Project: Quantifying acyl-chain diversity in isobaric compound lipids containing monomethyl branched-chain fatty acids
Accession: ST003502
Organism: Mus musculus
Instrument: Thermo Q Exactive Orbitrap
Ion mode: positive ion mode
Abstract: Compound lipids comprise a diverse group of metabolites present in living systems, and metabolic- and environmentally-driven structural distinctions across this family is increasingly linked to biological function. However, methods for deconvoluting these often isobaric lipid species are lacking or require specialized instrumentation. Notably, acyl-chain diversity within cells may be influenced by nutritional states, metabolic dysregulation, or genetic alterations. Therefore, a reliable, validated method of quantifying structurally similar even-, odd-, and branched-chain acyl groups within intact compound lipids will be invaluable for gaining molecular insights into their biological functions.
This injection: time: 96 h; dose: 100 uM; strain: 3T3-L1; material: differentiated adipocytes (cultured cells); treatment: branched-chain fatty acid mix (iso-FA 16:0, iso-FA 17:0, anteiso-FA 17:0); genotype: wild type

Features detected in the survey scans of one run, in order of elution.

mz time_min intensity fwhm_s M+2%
413.2657 1.03 5.5e6 5 -
820.7382 1.15 1.1e7 3 -
822.7530 1.15 1.1e7 3 -
848.7691 1.15 9.1e6 3 -
850.7836 1.15 7.8e6 3 24
818.7233 1.15 5.0e6 3 -
846.7542 1.15 4.5e6 3 -
876.8003 1.15 3.9e6 3 -
820.7386 1.21 1.5e7 1 -
822.7531 1.21 1.5e7 1 -
848.7691 1.21 1.2e7 1 -
850.7835 1.21 9.8e6 1 23
818.7238 1.21 6.9e6 1 -
846.7542 1.21 6.0e6 1 -
834.7538 1.21 5.2e6 1 -
836.7687 1.21 5.1e6 1 28
876.8003 1.21 4.8e6 1 -
808.7384 1.21 4.6e6 1 -
794.7225 1.21 4.5e6 1 -
792.7076 1.21 4.0e6 1 -
806.7235 1.21 3.8e6 1 -
732.5539 1.37 4.3e6 2 18
732.5540 1.57 1.2e7 1 24
760.5842 1.57 1.1e7 1 13
758.5695 1.57 5.2e6 1 -
746.5691 1.57 4.2e6 1 -
732.5546 2.23 4.1e6 1 18
646.4536 2.68 5.9e6 7 -
617.4326 2.68 5.8e6 5 -
685.1450 2.68 5.1e6 7 -
699.8217 2.68 4.2e6 7 -
689.8153 2.69 4.8e6 6 -
655.7925 2.69 4.5e6 5 -
670.4687 2.69 4.4e6 6 -
719.1680 2.69 4.2e6 8 -
821.5692 2.69 4.2e6 6 -
602.4261 2.69 4.2e6 9 -
636.4450 2.69 3.9e6 5 -
675.1394 2.71 4.6e6 5 -
709.1623 2.71 4.5e6 6 -
573.4066 2.71 4.3e6 6 -
704.4941 2.72 5.6e6 8 -
777.5423 2.72 5.5e6 6 -
679.8112 2.72 4.7e6 5 -
694.4863 2.72 4.4e6 6 -
641.1168 2.72 4.4e6 6 -
660.4666 2.74 5.5e6 9 -
806.5629 2.74 4.4e6 8 -
835.5851 2.74 4.4e6 5 -
645.7888 2.74 4.3e6 5 -
762.5366 2.74 3.9e6 9 -
631.1132 2.74 3.9e6 5 -
611.7661 2.74 3.7e6 5 -
733.5167 2.75 7.3e6 6 -
784.5511 2.75 4.0e6 6 -
650.4604 2.75 3.7e6 6 -
359.2030 2.77 8.6e6 17 -
283.1507 2.77 4.3e6 17 -
689.4905 2.78 4.9e6 7 -
718.5099 2.79 4.3e6 9 -
442.3367 2.82 6.0e6 16 -
500.3786 2.84 1.1e7 16 5
279.0929 2.88 4.5e7 15 2
558.4207 2.88 1.2e7 15 6
380.2131 2.88 7.1e6 15 -
366.1975 2.88 5.0e6 15 -
616.4629 2.91 9.1e6 16 8
674.5056 2.97 6.1e6 16 10
399.2503 3.79 5.5e6 34 -
494.3240 4.51 7.6e6 38 -
315.2524 8.79 3.1e7 36 2
360.3099 8.79 1.8e7 37 3
337.2341 8.79 6.6e6 35 3
259.1898 8.79 6.3e6 36 1
358.3673 9.32 5.2e6 49 -
436.3411 14.55 2.8e7 34 -
803.5417 14.57 5.5e6 18 -
822.7519 15.26 4.4e6 2 -
820.7366 15.26 4.4e6 2 -
848.7678 15.26 3.8e6 2 -
803.5417 15.37 6.0e6 90 -
413.2653 15.50 2.3e7 174 -
414.2686 15.55 6.1e6 173 -
391.2835 15.65 5.6e7 244 -
279.1585 15.65 6.8e6 194 -
464.3726 16.68 4.4e6 243 -
478.3882 16.68 4.2e6 244 -
778.5374 17.63 4.3e6 8 -
447.3461 17.83 4.3e6 44 -
736.4904 17.93 3.8e6 7 -
492.4039 18.01 3.8e6 240 -
675.5428 18.02 5.0e6 8 9
804.5521 18.06 5.1e6 9 13
704.5216 18.17 1.4e7 8 10
723.5406 18.20 5.7e6 7 10
701.5584 18.21 2.5e7 7 10
730.5372 18.25 2.3e8 7 11
752.5184 18.25 2.1e7 8 14
780.5524 18.31 2.1e7 8 14
762.5055 18.35 7.0e6 7 13
756.5529 18.52 1.7e7 10 11
688.4907 18.54 2.8e7 7 10
710.4723 18.54 3.9e6 7 -
692.5215 18.58 9.5e6 8 10
711.5402 18.60 4.4e6 7 10
689.5582 18.61 3.1e7 7 10
738.5059 18.61 1.4e7 8 -
802.5347 18.61 3.8e6 7 -
780.5527 18.63 4.4e7 7 13
806.5681 18.67 1.1e7 9 -
718.5374 18.68 1.7e8 7 11
740.5187 18.68 1.2e7 8 10
599.5025 18.68 4.3e6 7 11
768.5520 18.74 1.9e7 6 13
625.5180 18.74 4.9e6 8 12
744.5528 18.76 1.4e8 7 12
719.5678 18.76 6.5e6 5 16
808.5701 18.76 4.1e6 16 10
766.5340 18.78 1.1e7 8 -
738.5062 18.90 8.7e6 7 -
764.5218 18.94 4.9e6 8 -
794.5683 18.97 8.5e6 16 -
676.4904 18.97 4.0e6 7 9
806.5683 19.00 3.7e7 6 16
756.5524 19.02 1.6e7 7 -
832.5838 19.02 9.1e6 8 15
702.5064 19.04 1.5e7 7 11
752.5215 19.07 4.5e6 15 -
706.5368 19.08 6.7e7 7 10
764.5577 19.08 8.1e6 6 15
725.5558 19.10 1.2e7 6 10
1406.1420 19.11 4.8e6 4 45
703.5741 19.13 3.2e8 7 10
794.5680 19.13 1.1e7 6 -
1435.1205 19.14 1.1e7 5 42
732.5530 19.18 9.6e8 8 12
1464.0988 19.18 3.1e7 7 40
754.5342 19.18 9.7e6 12 -
1490.1145 19.21 1.6e7 7 49
758.5681 19.23 3.8e8 8 12
1514.1134 19.23 5.6e6 7 -
782.5678 19.24 1.3e8 7 -
1540.1300 19.24 4.7e6 6 52
764.5206 19.26 2.1e7 7 15
808.5835 19.27 5.3e7 7 15
790.5367 19.29 1.2e7 7 15
820.5835 19.29 8.0e6 7 16
780.5499 19.29 5.9e6 13 -
834.5994 19.29 4.6e6 8 19
729.5899 19.30 1.4e7 7 11
722.5112 19.37 2.0e7 7 13
752.5215 19.39 5.3e6 7 -
748.5265 19.40 8.5e6 8 15
682.5607 19.41 5.7e6 6 11
784.5837 19.43 3.7e7 9 13
700.5714 19.43 1.1e7 6 11
790.5729 19.43 7.2e6 7 -
717.5895 19.44 1.0e7 8 12
690.5060 19.46 4.7e7 7 10
770.5679 19.46 2.4e7 7 -
820.5838 19.46 1.1e7 6 -
716.5220 19.49 4.6e7 7 10
740.5224 19.49 4.1e7 7 12
710.5114 19.49 4.5e6 7 11
796.5838 19.50 4.1e7 8 14
705.5898 19.50 3.3e7 6 11
766.5371 19.51 2.9e7 8 -
720.5530 19.54 1.4e8 6 11
778.5369 19.54 8.8e6 8 -
1466.1146 19.56 3.8e6 8 45
753.6115 19.57 7.0e6 6 12
808.5838 19.59 3.1e7 7 -
627.5339 19.60 9.7e6 7 10
717.5898 19.61 2.1e7 7 10
577.5182 19.61 5.0e6 8 10
746.5687 19.63 4.9e8 9 12
1492.1306 19.63 1.4e7 7 43
768.5490 19.63 9.0e6 17 -
772.5837 19.64 1.4e8 9 13
1518.1464 19.64 6.9e6 6 45
736.5274 19.64 5.9e6 8 21
766.5731 19.66 2.7e7 7 -
716.5579 19.66 2.3e7 8 -
796.5835 19.70 3.1e7 8 -
748.5266 19.71 2.6e7 8 13
792.5887 19.71 1.5e7 7 -
778.5366 19.71 7.8e6 8 -
775.5452 19.73 5.1e6 8 -
436.3414 19.76 9.3e6 10 5
464.3727 19.76 3.8e6 11 -
774.5421 19.77 1.1e7 8 -
754.5372 19.78 3.6e7 7 -
698.5111 19.78 4.7e6 7 10
718.5736 19.80 1.7e7 8 11
780.5526 19.80 6.9e6 7 -
744.5875 19.81 7.3e6 8 -
734.5688 19.83 3.0e8 6 11
794.6039 19.83 1.7e7 6 10
756.5493 19.83 1.5e7 6 -
768.5884 19.83 1.5e7 6 12
822.5991 19.83 4.9e6 14 -
766.5370 19.84 3.5e7 6 -
782.5657 19.84 8.6e6 7 -
742.5737 19.84 8.3e6 7 -
732.5498 19.84 6.2e6 8 -
704.5564 19.84 5.2e6 6 -
806.5667 19.85 4.9e6 5 -
663.4530 19.87 2.3e8 7 11
764.5729 19.87 1.5e8 8 15
750.5565 19.87 1.3e8 8 13
784.5837 19.87 1.3e8 7 -
810.5996 19.87 4.3e7 7 14
736.5414 19.87 2.4e7 7 14
708.5111 19.87 2.2e7 7 14
680.4794 19.87 1.3e7 7 12
722.5273 19.87 6.1e6 7 -
327.0773 19.87 4.6e6 7 -
754.5725 19.87 4.5e6 7 -
1342.9264 19.87 4.2e6 4 47
704.5218 19.88 6.0e7 7 10
834.5996 19.88 3.8e7 7 20
730.5378 19.88 3.1e7 7 -
780.5893 19.91 5.9e6 7 -
724.5270 19.92 9.6e7 6 11
674.5109 19.92 2.7e7 6 10
700.5269 19.94 8.9e6 8 11
762.5418 19.94 7.3e6 8 -
1494.1460 20.00 5.8e6 7 46
776.5575 20.00 4.0e6 8 15
704.5581 20.01 8.5e6 6 -
786.5994 20.04 2.0e8 8 13
1546.1775 20.04 1.2e7 6 45
760.5844 20.05 7.2e8 9 12
782.5660 20.05 1.1e7 11 -
582.5085 20.05 1.1e7 6 10
730.5740 20.05 5.7e6 8 -
311.2573 20.05 4.6e6 6 -
547.4714 20.05 3.8e6 6 6
731.6054 20.07 4.2e7 7 12
1520.1620 20.07 2.2e7 8 51
810.5995 20.11 9.0e7 6 15
798.5994 20.11 1.3e7 9 14
742.5375 20.11 7.0e6 8 -
1570.1777 20.11 4.4e6 6 60
792.5526 20.14 1.7e7 7 14
836.6151 20.14 1.0e7 7 15
794.6272 20.14 9.1e6 7 -
712.5267 20.14 4.3e6 7 10
706.5736 20.14 4.0e6 7 -
538.5188 20.17 8.4e6 6 9
738.5427 20.18 2.7e7 7 11
520.5082 20.18 1.6e7 6 8
732.5867 20.18 5.0e6 7 11
748.5844 20.23 1.0e8 8 12
757.6210 20.23 6.8e6 7 9
764.5567 20.23 5.3e6 7 -
750.5433 20.26 4.7e6 7 -
744.5535 20.28 2.4e7 7 14
768.5890 20.28 1.2e7 7 -
798.5993 20.30 2.3e7 7 -
794.6034 20.30 5.9e6 8 -
718.5380 20.31 5.7e7 8 10
768.5537 20.34 7.3e7 6 14
688.5267 20.34 5.9e6 8 13
824.6153 20.34 4.8e6 7 16
794.5685 20.36 7.1e6 7 -
800.6148 20.41 1.2e7 9 14
718.5737 20.43 2.1e7 7 -
812.6153 20.43 1.4e7 9 14
763.6037 20.43 7.7e6 9 -
774.6001 20.44 2.4e8 8 13
744.5898 20.44 1.8e7 8 -
796.5819 20.44 1.5e7 7 -
770.6055 20.44 5.5e6 9 -
596.5243 20.47 4.5e6 6 9
756.5532 20.51 6.1e6 7 -
746.6047 20.53 2.7e7 7 11
726.5428 20.54 1.9e7 6 12
752.5582 20.54 1.3e7 9 -
720.5896 20.54 9.0e6 6 13
282.2786 20.54 3.8e6 6 -
537.5350 20.56 9.7e7 6 7
638.6552 20.56 5.0e7 6 10
624.6396 20.56 4.0e7 7 9
610.6241 20.56 9.8e6 7 10
582.5931 20.56 7.5e6 6 10
598.5038 20.56 4.6e6 8 7
772.6204 20.56 4.0e6 7 -
559.5168 20.56 3.8e6 6 8
782.5689 20.56 3.8e6 7 -
624.5197 20.57 1.8e7 7 9
838.6313 20.63 3.8e6 6 16
732.5884 20.64 5.9e6 7 -
812.6156 20.67 3.3e7 7 -
732.5538 20.67 2.3e7 7 11
736.6082 20.67 5.1e6 10 16
702.5428 20.71 1.8e7 8 10
728.5585 20.71 8.5e6 8 12
760.5842 20.71 4.4e6 3 -
752.5584 20.74 1.7e7 7 -
740.5584 20.74 6.9e6 7 13
814.6275 20.74 6.4e6 12 14
762.6001 20.77 2.8e7 7 13
788.6159 20.80 2.8e8 7 13
1576.2252 20.80 4.8e6 4 49
810.5972 20.82 1.9e7 8 -
785.6536 20.82 4.3e6 8 14
549.4873 20.84 8.8e6 6 8
584.5245 20.86 1.8e7 6 8
610.5401 20.86 1.3e7 6 10
589.4797 20.86 1.1e7 6 8
311.2575 20.86 6.4e6 6 2
313.2731 20.86 5.1e6 6 3
770.5691 20.87 2.1e7 6 13
615.4953 20.87 5.3e6 6 9
759.6370 20.89 1.4e7 7 11
811.6680 20.92 2.3e7 6 14
716.5582 20.92 4.9e6 7 12
638.5351 20.93 4.5e7 7 11
612.5194 20.93 1.4e7 10 10
666.5665 20.93 7.8e6 7 14
643.4901 20.95 6.6e6 7 11
776.6157 20.97 1.4e7 8 -
802.6314 21.00 7.1e6 9 18
746.5690 21.03 2.3e7 7 12
785.6525 21.03 1.1e7 6 14
754.5739 21.05 4.6e6 7 17
603.4955 21.09 4.7e6 15 8
436.3416 21.13 9.0e6 108 -
413.2657 21.13 8.4e6 42 4
799.6686 21.16 5.8e6 7 15
652.5507 21.24 1.0e8 7 12
657.5055 21.24 1.7e7 7 10
708.6130 21.24 4.9e6 7 -
598.5401 21.24 4.7e6 7 8
694.5974 21.24 4.7e6 7 -
381.2992 21.24 4.2e6 6 3
680.5819 21.25 1.6e7 7 15
754.5739 21.26 5.7e6 6 -
626.5351 21.32 4.6e7 12 9
631.4902 21.32 6.4e6 13 10
738.6236 21.35 7.7e6 11 15
565.5664 21.36 1.1e8 6 8
666.6865 21.36 5.4e7 6 11
652.6710 21.36 3.6e7 6 11
638.6553 21.36 8.1e6 6 11
587.5481 21.36 7.3e6 7 9
610.6245 21.36 6.6e6 6 11
813.6840 21.49 4.4e7 6 15
835.6658 21.49 1.1e7 6 15
617.5111 21.57 6.1e6 7 8
666.5663 21.58 3.9e7 15 -
612.5557 21.58 9.0e6 6 10
671.5213 21.58 5.9e6 15 12
313.2732 21.58 4.5e6 6 -
694.5977 21.60 5.2e6 16 -
787.6683 21.61 2.0e7 6 14
809.6511 21.61 4.1e6 6 11
832.6633 21.65 4.3e6 6 17
668.5797 21.67 1.2e7 13 10
645.5057 21.67 9.3e6 12 10
640.5508 21.68 7.6e7 12 10
614.5352 21.68 9.3e6 11 9
596.5972 21.70 4.5e6 6 9
813.6843 21.74 1.2e7 6 20
806.6480 21.75 5.1e6 6 15
784.6654 21.75 4.5e6 6 17
708.6133 21.91 6.3e6 16 -
680.5817 21.93 7.6e7 6 -
685.5366 21.93 8.9e6 8 11
654.5665 21.94 2.0e8 7 11
628.5507 21.94 2.3e7 12 9
659.5210 21.94 2.0e7 9 10
710.6283 21.94 7.6e6 9 -
724.6441 21.94 6.8e6 8 15
381.2992 21.94 5.3e6 6 -
740.6388 21.94 5.1e6 10 14
383.3150 21.94 3.8e6 6 5
801.6845 21.96 5.2e6 7 14
738.6597 21.96 4.2e6 9 10
593.5976 22.09 4.8e7 6 9
694.7176 22.09 2.8e7 6 12
680.7021 22.09 1.8e7 6 11
666.6868 22.09 3.8e6 6 11
647.4584 22.10 4.6e6 6 10
694.5975 22.17 2.6e7 15 -
668.5820 22.19 8.1e7 15 -
696.6117 22.19 1.0e7 15 -
673.5368 22.19 1.0e7 13 11
670.5886 22.25 9.3e6 15 4
697.6161 22.25 4.3e6 16 -
815.7000 22.26 1.8e7 6 13
837.6816 22.26 4.2e6 6 -
642.5663 22.27 2.9e7 13 10
630.6179 22.32 5.1e6 5 -
648.6283 22.32 4.2e6 6 12
713.5681 22.32 4.1e6 18 10
708.6130 22.33 2.7e7 19 -
812.6963 22.37 6.2e6 6 17
834.6791 22.37 6.1e6 6 15
